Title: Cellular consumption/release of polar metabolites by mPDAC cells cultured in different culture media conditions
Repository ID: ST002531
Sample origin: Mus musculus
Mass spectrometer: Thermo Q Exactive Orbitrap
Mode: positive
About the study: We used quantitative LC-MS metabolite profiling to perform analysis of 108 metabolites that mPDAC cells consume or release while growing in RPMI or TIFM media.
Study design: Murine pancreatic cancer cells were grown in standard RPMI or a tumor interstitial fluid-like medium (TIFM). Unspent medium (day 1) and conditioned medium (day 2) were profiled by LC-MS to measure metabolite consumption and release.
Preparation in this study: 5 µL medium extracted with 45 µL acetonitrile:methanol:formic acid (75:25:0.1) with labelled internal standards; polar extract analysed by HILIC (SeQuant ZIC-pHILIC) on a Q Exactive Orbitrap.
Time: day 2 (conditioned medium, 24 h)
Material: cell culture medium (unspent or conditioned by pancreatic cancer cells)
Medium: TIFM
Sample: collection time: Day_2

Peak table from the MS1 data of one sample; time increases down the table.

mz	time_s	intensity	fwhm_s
176.962	674	4.9e4	12
457.941	674	4.5e4	7
655.858	674	3.9e4	8
579.863	674	3.8e4	11
159.565	674	3.7e4	30
459.904	675	2.0e5	10
481.886	675	9.7e4	6
132.082	675	8.0e4	13
335.020	675	5.6e4	6
278.249	675	4.7e4	58
629.841	676	9.8e4	10
161.097	676	8.4e4	20
203.007	676	6.9e4	18
187.108	676	4.9e4	11
534.858	676	4.2e4	13
416.861	677	2.7e5	11
433.888	677	2.4e5	10
336.895	677	2.2e5	14
353.922	677	1.8e5	14
414.885	677	1.1e5	17
212.105	677	8.2e4	41
158.101	677	7.7e4	31
250.989	677	7.6e4	20
536.821	677	5.9e4	10
213.016	677	5.4e4	11
414.898	677	4.8e4	12
141.066	677	3.9e4	13
357.935	677	3.7e4	34
438.843	678	2.5e5	11
573.821	678	4.8e4	13
654.772	678	4.4e4	10
477.914	678	4.1e4	10
232.095	678	3.8e4	12
531.865	680	1.2e5	11
634.797	680	6.1e4	6
436.880	680	6.0e4	22
400.902	680	5.5e4	11
676.752	680	5.3e4	12
557.861	680	4.4e4	16
638.019	680	4.1e4	8
252.081	681	1.0e5	13
671.798	681	6.2e4	12
229.095	681	4.8e4	13
460.825	681	4.8e4	12
230.099	682	8.6e5	13
132.102	682	3.1e5	35
132.072	682	7.9e4	22
256.929	682	5.8e4	17
358.877	683	1.8e5	18
338.903	683	8.2e4	25
278.911	683	6.5e4	13
82.048	684	4.4e4	32
212.150	686	5.6e4	33
218.126	686	5.1e4	13
460.868	686	4.4e4	25
278.064	687	2.8e5	20
478.837	687	9.8e4	24
380.859	687	9.7e4	27
260.054	687	4.3e4	19
166.087	687	4.2e4	104
399.396	688	6.7e4	20
322.091	688	6.0e4	11
261.038	689	3.9e5	13
243.027	689	3.1e5	17
212.087	689	6.9e4	7
131.082	689	5.0e4	104
309.016	689	4.6e4	12
240.926	690	1.4e5	35
273.149	690	1.4e5	14
140.038	690	1.2e5	12
103.087	690	9.5e4	37
291.048	690	7.0e4	12
402.979	690	4.5e4	16
283.020	692	3.2e5	18
308.075	692	1.2e5	14
198.098	692	1.2e5	17
355.260	692	4.3e4	27
301.196	692	3.9e4	17
219.006	693	1.9e5	12
313.030	693	1.4e5	13
273.038	693	1.3e5	12
185.069	693	1.1e5	13
237.017	693	6.6e4	16
365.011	693	3.9e4	10
154.087	693	3.8e4	41
424.011	693	3.7e4	12
132.083	694	5.5e4	27
386.994	694	5.5e4	13
320.054	694	3.7e4	10
300.193	695	2.0e5	22
272.127	695	1.8e5	11
159.508	695	4.3e4	12
203.053	696	2.6e5	16
140.038	696	1.2e5	13
638.042	696	3.9e4	12
146.093	696	3.9e4	80
244.080	698	2.9e5	16
360.885	698	4.0e4	27
135.121	699	1.4e5	22
222.118	699	4.2e4	16
